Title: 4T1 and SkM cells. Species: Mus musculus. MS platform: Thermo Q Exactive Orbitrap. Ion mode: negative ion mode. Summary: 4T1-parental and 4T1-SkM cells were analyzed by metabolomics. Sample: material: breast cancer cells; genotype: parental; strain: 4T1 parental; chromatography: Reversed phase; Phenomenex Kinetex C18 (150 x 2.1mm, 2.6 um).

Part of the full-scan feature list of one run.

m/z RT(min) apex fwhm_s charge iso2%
145.922 4.25 5.1e3 16 - -
181.009 4.26 2.5e4 10 - -
118.950 4.26 1.3e4 18 - -
256.846 4.26 9.9e3 21 - -
150.961 4.26 6.4e3 8 - -
225.062 4.26 5.1e3 17 - -
111.044 4.26 4.6e3 6 - -
142.948 4.26 3.6e3 3 - -
139.061 4.26 3.4e3 3 - -
204.970 4.27 2.3e4 8 - -
194.988 4.27 1.9e4 8 - -
178.902 4.27 1.7e4 12 - -
184.915 4.27 1.5e4 12 - -
220.913 4.27 1.3e4 12 - -
186.938 4.27 1.1e4 7 - -
246.981 4.27 9.2e3 6 - -
230.955 4.27 7.2e3 7 - -
104.952 4.27 7.2e3 8 - -
157.011 4.27 7.1e3 10 - -
270.942 4.27 6.1e3 5 - -
268.942 4.27 5.8e3 7 - -
76.957 4.27 5.6e3 10 - -
178.979 4.27 5.1e3 15 - -
259.853 4.27 4.4e3 5 - -
236.861 4.27 3.8e3 3 - -
164.956 4.28 8.3e4 13 - -
152.977 4.28 5.8e4 10 - -
166.993 4.28 4.8e4 8 - -
162.959 4.28 3.8e4 9 - -
240.945 4.28 2.4e4 20 - -
206.897 4.28 2.1e4 8 - -
232.965 4.28 2.0e4 6 - -
214.939 4.28 2.0e4 28 - -
113.988 4.28 1.8e4 11 - -
228.932 4.28 1.3e4 7 - -
116.971 4.28 1.1e4 9 - -
209.004 4.28 1.0e4 7 - -
260.976 4.28 9.3e3 9 - -
234.981 4.28 6.6e3 5 - -
244.875 4.28 6.0e3 15 - -
278.932 4.28 5.9e3 11 - -
262.976 4.28 5.8e3 5 - -
223.020 4.28 5.6e3 10 - -
256.927 4.28 5.4e3 5 - -
254.926 4.28 5.1e3 4 - -
264.916 4.28 4.6e3 4 - -
258.942 4.28 4.1e3 4 - -
118.968 4.28 3.6e3 8 - -
190.954 4.29 3.3e4 7 - -
218.949 4.29 2.9e4 6 - -
102.955 4.29 2.3e4 9 - -
142.019 4.29 1.7e4 12 - -
180.972 4.29 1.7e4 7 - -
188.939 4.29 1.6e4 9 - -
200.910 4.29 1.2e4 11 - -
200.954 4.29 1.1e4 13 - -
166.956 4.29 6.6e3 8 - -
114.989 4.29 6.4e3 12 - -
122.966 4.29 5.8e3 15 - -
140.071 4.29 4.0e3 10 - -
198.965 4.30 1.3e4 11 - -
163.967 4.30 1.0e4 12 - -
220.965 4.30 5.3e3 6 - -
274.906 4.30 5.1e3 13 - -
184.889 4.30 4.8e3 27 - -
138.998 4.30 3.4e3 3 - -
138.909 4.31 8.8e3 20 - -
180.925 4.31 8.4e3 7 - -
236.921 4.31 6.5e3 11 - -
138.018 4.31 5.7e3 2 - -
123.038 4.31 4.7e3 7 - -
154.935 4.31 4.2e3 8 - -
184.949 4.31 1.9e4 8 - -
158.943 4.31 8.7e3 9 - -
232.944 4.31 8.7e3 7 - -
184.875 4.31 4.8e3 14 - -
129.017 4.31 4.2e3 5 - -
92.973 4.31 3.9e3 11 - -
156.954 4.32 1.3e4 20 - -
246.960 4.32 9.9e3 8 - -
244.971 4.32 6.7e3 8 - -
177.982 4.32 4.9e3 8 - -
343.139 4.32 4.3e3 4 - -
156.924 4.32 4.2e3 6 - -
196.928 4.33 1.1e4 13 - -
224.915 4.33 5.0e3 8 - -
198.917 4.33 4.5e3 10 - -
258.869 4.33 4.1e3 14 - -
109.014 4.33 3.2e3 6 - -
178.941 4.34 5.2e3 3 - -
442.017 4.34 4.3e3 3 - -
152.938 4.35 1.0e4 20 - -
262.853 4.35 7.8e3 15 - -
187.888 4.36 5.1e3 28 - -
172.027 4.36 3.2e3 6 - -
208.934 4.37 4.4e3 9 - -
109.003 4.37 3.7e3 5 - -
142.943 4.37 3.6e3 8 - -
102.026 4.37 4.4e3 6 - -
147.040 4.37 4.0e3 7 - -
